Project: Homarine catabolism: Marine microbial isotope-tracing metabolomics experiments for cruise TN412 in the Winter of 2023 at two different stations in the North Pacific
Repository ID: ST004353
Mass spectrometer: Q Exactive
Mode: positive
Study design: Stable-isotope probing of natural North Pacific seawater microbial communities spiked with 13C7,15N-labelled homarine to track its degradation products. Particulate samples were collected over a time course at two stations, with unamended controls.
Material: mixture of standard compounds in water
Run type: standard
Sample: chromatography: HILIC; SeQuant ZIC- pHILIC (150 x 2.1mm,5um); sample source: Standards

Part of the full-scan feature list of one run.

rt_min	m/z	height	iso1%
8.08	279.159	7.5e4	-
8.08	180.159	6.2e4	-
8.08	492.324	3.7e4	-
8.10	445.165	2.1e5	-
8.10	62.982	1.3e5	-
8.10	244.105	1.3e5	-
8.10	300.080	6.2e4	-
8.10	339.621	5.8e4	-
8.10	140.107	5.2e4	-
8.10	82.066	5.0e4	-
8.10	97.089	4.7e4	-
8.10	111.805	4.6e4	-
8.10	506.039	4.1e4	-
8.10	370.234	3.6e4	-
8.11	382.083	1.9e5	-
8.11	339.264	6.8e4	-
8.11	290.269	6.7e4	-
8.13	315.158	1.3e5	-
8.13	292.139	6.4e4	-
8.13	107.967	3.5e4	-
8.13	94.046	3.4e4	-
8.13	287.127	3.4e4	-
8.14	114.067	5.6e4	-
8.14	275.112	5.0e4	-
8.14	233.112	3.7e4	-
8.16	116.017	4.3e4	-
8.16	198.124	3.7e4	-
8.16	105.055	3.2e4	-
8.16	446.167	3.1e4	-
8.17	96.081	1.0e5	-
8.17	172.097	6.0e4	-
8.17	120.066	4.4e4	-
8.17	96.045	3.8e4	-
8.17	199.181	3.2e4	-
8.19	213.094	9.1e4	-
8.19	222.970	7.4e4	-
8.19	328.148	7.2e4	-
8.19	383.400	6.6e4	-
8.19	215.088	4.6e4	-
8.19	191.091	3.8e4	-
8.21	216.095	4.0e4	-
8.21	623.163	3.8e4	-
8.22	200.988	1.7e5	-
8.22	171.138	3.3e4	-
8.24	412.076	1.3e5	-
8.24	378.987	6.4e4	-
8.24	400.183	5.8e4	-
8.24	590.075	5.2e4	-
8.24	242.015	5.0e4	-
8.24	408.150	3.6e4	-
8.24	192.024	3.3e4	-
8.25	143.082	3.9e4	-
8.25	354.141	3.8e4	-
8.25	148.039	3.6e4	-
8.27	81.045	1.1e5	-
8.28	116.071	5.9e4	-
8.28	343.295	5.0e4	-
8.28	138.052	4.0e4	-
8.28	228.123	3.7e4	-
8.28	340.348	3.7e4	-
8.28	195.123	3.4e4	-
8.28	251.223	2.7e4	-
8.30	194.022	1.8e5	-
8.30	469.069	7.7e4	-
8.30	324.077	4.9e4	-
8.30	163.075	4.7e4	-
8.30	355.934	4.2e4	-
8.30	405.110	4.0e4	-
8.31	139.050	1.1e5	-
8.31	166.123	5.1e4	-
8.31	252.109	3.1e4	-
8.33	87.027	1.7e5	-
8.33	159.028	8.2e4	-
8.33	149.117	5.4e4	-
8.33	112.421	4.8e4	-
8.33	141.113	4.0e4	-
8.33	97.077	3.1e4	-
8.33	251.985	2.8e4	-
8.34	135.028	1.5e5	-
8.34	181.053	9.8e4	-
8.34	575.125	9.3e4	-
8.34	168.069	6.2e4	-
8.34	217.107	5.8e4	-
8.34	226.180	3.9e4	-
8.34	222.113	3.3e4	-
8.36	61.011	1.5e5	-
8.36	423.183	6.4e4	-
8.36	315.149	5.2e4	-
8.36	232.154	4.3e4	-
8.36	105.001	3.8e4	-
8.36	148.097	3.0e4	-
8.37	110.035	1.5e5	-
8.37	151.058	9.8e4	-
8.37	191.111	6.6e4	-
8.37	270.148	5.9e4	-
8.37	357.188	4.8e4	-
8.37	109.102	3.5e4	-
8.37	140.986	2.8e4	-
8.39	134.035	2.0e5	-
8.39	400.039	2.0e5	-
